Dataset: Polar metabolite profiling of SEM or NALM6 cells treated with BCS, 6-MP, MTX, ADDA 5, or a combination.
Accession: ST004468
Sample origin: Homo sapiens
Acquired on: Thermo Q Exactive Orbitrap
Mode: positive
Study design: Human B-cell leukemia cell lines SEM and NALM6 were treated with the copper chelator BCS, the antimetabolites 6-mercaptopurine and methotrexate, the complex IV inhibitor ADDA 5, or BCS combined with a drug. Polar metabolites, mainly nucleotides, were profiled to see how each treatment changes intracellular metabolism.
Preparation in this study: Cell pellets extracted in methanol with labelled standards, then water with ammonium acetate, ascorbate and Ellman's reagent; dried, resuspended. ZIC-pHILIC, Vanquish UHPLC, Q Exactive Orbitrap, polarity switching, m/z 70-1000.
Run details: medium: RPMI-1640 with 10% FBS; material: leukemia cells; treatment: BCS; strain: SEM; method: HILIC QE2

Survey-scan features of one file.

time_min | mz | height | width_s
11.12 | 529.971 | 9.9e6 | 16
11.12 | 737.993 | 4.2e6 | 13
11.12 | 405.008 | 3.1e6 | 15
11.12 | 570.998 | 2.8e6 | 18
11.12 | 231.011 | 2.6e6 | 15
11.12 | 226.056 | 2.1e6 | 10
11.14 | 365.082 | 1.3e7 | 19
11.17 | 136.062 | 2.6e6 | 61
11.34 | 134.045 | 3.4e7 | 13
11.34 | 177.051 | 3.1e7 | 13
11.34 | 159.040 | 5.2e6 | 13
11.34 | 88.039 | 3.3e6 | 13
11.36 | 199.033 | 9.6e6 | 15
11.41 | 247.056 | 2.6e6 | 15
11.51 | 305.097 | 2.8e6 | 13
11.54 | 327.079 | 1.8e6 | 12
11.59 | 229.045 | 3.1e6 | 25
11.59 | 190.035 | 2.9e6 | 36
11.59 | 225.072 | 2.0e6 | 36
11.59 | 208.045 | 1.8e6 | 37
11.73 | 377.082 | 1.7e6 | 15
11.76 | 216.050 | 1.7e6 | 12
11.81 | 364.098 | 1.2e7 | 12
11.81 | 347.071 | 4.3e6 | 22
11.86 | 247.056 | 4.2e6 | 15
11.88 | 307.077 | 3.6e6 | 13
11.93 | 162.076 | 8.7e6 | 15
11.93 | 123.040 | 1.9e6 | 15
11.96 | 366.066 | 6.1e6 | 18
11.98 | 180.087 | 1.1e7 | 34
12.01 | 322.076 | 4.0e6 | 16
12.21 | 484.975 | 3.1e6 | 17
12.23 | 364.098 | 4.6e6 | 15
12.41 | 363.066 | 1.7e6 | 15
12.69 | 306.093 | 1.4e7 | 12
12.69 | 328.074 | 8.5e6 | 13
12.69 | 263.087 | 6.7e6 | 12
12.69 | 633.160 | 1.7e6 | 9
12.84 | 162.076 | 2.3e6 | 30
13.21 | 523.998 | 1.9e6 | 17
13.24 | 363.055 | 3.1e6 | 17
13.24 | 408.113 | 2.9e6 | 17
13.29 | 385.037 | 1.9e6 | 17
13.96 | 322.076 | 8.2e6 | 14
13.96 | 344.058 | 7.9e6 | 14
14.03 | 155.127 | 2.2e6 | 8
14.13 | 155.127 | 2.7e6 | 15
14.13 | 137.103 | 1.8e6 | 12
14.67 | 175.119 | 6.1e7 | 26
14.72 | 185.127 | 2.0e7 | 26
14.93 | 171.149 | 2.2e6 | 183
16.81 | 176.103 | 4.8e6 | 16
16.89 | 176.103 | 4.5e6 | 11
17.28 | 165.087 | 1.7e6 | 16
17.79 | 165.087 | 1.3e7 | 26
17.79 | 128.953 | 2.0e6 | 15
17.92 | 128.953 | 2.3e6 | 8
17.95 | 165.087 | 9.6e6 | 12
18.16 | 128.953 | 3.5e6 | 14
18.28 | 146.165 | 1.9e6 | 25
18.41 | 146.165 | 2.3e6 | 59
18.44 | 171.149 | 2.4e6 | 117
18.48 | 128.948 | 2.2e6 | 7
18.63 | 844.773 | 1.8e6 | 23
18.65 | 314.902 | 7.1e6 | 29
18.65 | 928.756 | 2.2e6 | 22
18.65 | 499.827 | 1.7e6 | 23
18.68 | 446.845 | 4.9e7 | 26
18.68 | 486.838 | 2.7e7 | 26
18.68 | 208.938 | 7.4e6 | 33
18.68 | 592.828 | 7.4e6 | 26
18.68 | 614.809 | 6.9e6 | 26
18.68 | 486.864 | 6.0e6 | 29
18.68 | 464.882 | 5.0e6 | 28
18.68 | 764.736 | 4.1e6 | 23
18.68 | 822.792 | 3.9e6 | 23
18.68 | 716.828 | 3.5e6 | 26
18.68 | 420.866 | 3.4e6 | 26
18.68 | 760.791 | 2.4e6 | 22
18.68 | 581.837 | 2.2e6 | 20
18.68 | 358.892 | 2.2e6 | 29
18.70 | 128.953 | 5.1e8 | 35
18.70 | 274.910 | 1.6e8 | 30
18.70 | 234.917 | 1.5e8 | 33
18.70 | 340.881 | 1.0e8 | 29
18.70 | 552.810 | 2.3e7 | 26
18.70 | 402.881 | 1.1e7 | 29
18.70 | 508.846 | 8.0e6 | 26
18.70 | 296.917 | 6.0e6 | 32
18.70 | 698.791 | 5.3e6 | 25
18.70 | 906.774 | 3.3e6 | 23
18.70 | 738.810 | 3.3e6 | 26
18.70 | 800.810 | 2.6e6 | 20
18.70 | 968.774 | 2.1e6 | 22
18.73 | 380.874 | 6.9e7 | 29
18.73 | 168.946 | 3.9e7 | 35
18.73 | 424.863 | 1.4e7 | 26
18.73 | 318.899 | 1.2e7 | 30
18.73 | 592.802 | 1.0e7 | 26
18.73 | 570.846 | 7.1e6 | 26
18.73 | 636.791 | 6.6e6 | 26
18.73 | 676.809 | 6.3e6 | 26
18.73 | 654.828 | 6.2e6 | 26
18.73 | 632.846 | 4.3e6 | 26
18.73 | 720.773 | 3.4e6 | 23
18.73 | 548.865 | 3.3e6 | 28
18.73 | 782.773 | 3.2e6 | 22
18.73 | 354.894 | 2.6e6 | 29
18.73 | 884.792 | 2.3e6 | 23
18.73 | 526.883 | 1.9e6 | 28
18.75 | 658.773 | 1.0e7 | 25
18.75 | 530.828 | 8.1e6 | 26
18.75 | 252.928 | 4.0e6 | 33
18.75 | 128.958 | 3.6e6 | 33
18.75 | 698.764 | 3.5e6 | 23
18.75 | 804.757 | 2.5e6 | 23
18.75 | 990.757 | 2.1e6 | 22
18.75 | 541.819 | 1.9e6 | 23
18.80 | 634.818 | 1.8e6 | 17
18.82 | 128.949 | 3.0e6 | 30
19.21 | 250.891 | 3.8e6 | 14
19.21 | 290.884 | 3.1e6 | 12
19.21 | 356.855 | 1.8e6 | 12
19.26 | 144.927 | 1.9e7 | 11
19.26 | 162.899 | 1.8e6 | 6
19.29 | 306.857 | 1.9e6 | 11
19.31 | 266.865 | 2.5e6 | 14
19.34 | 78.956 | 1.7e6 | 26
19.39 | 160.901 | 2.0e7 | 20
19.39 | 282.839 | 2.3e6 | 20
19.47 | 94.930 | 5.1e6 | 12
19.49 | 298.813 | 2.0e6 | 29
19.52 | 176.875 | 1.7e7 | 23
19.54 | 94.930 | 5.2e6 | 15
19.67 | 146.165 | 1.8e6 | 24
19.70 | 144.927 | 4.5e6 | 11
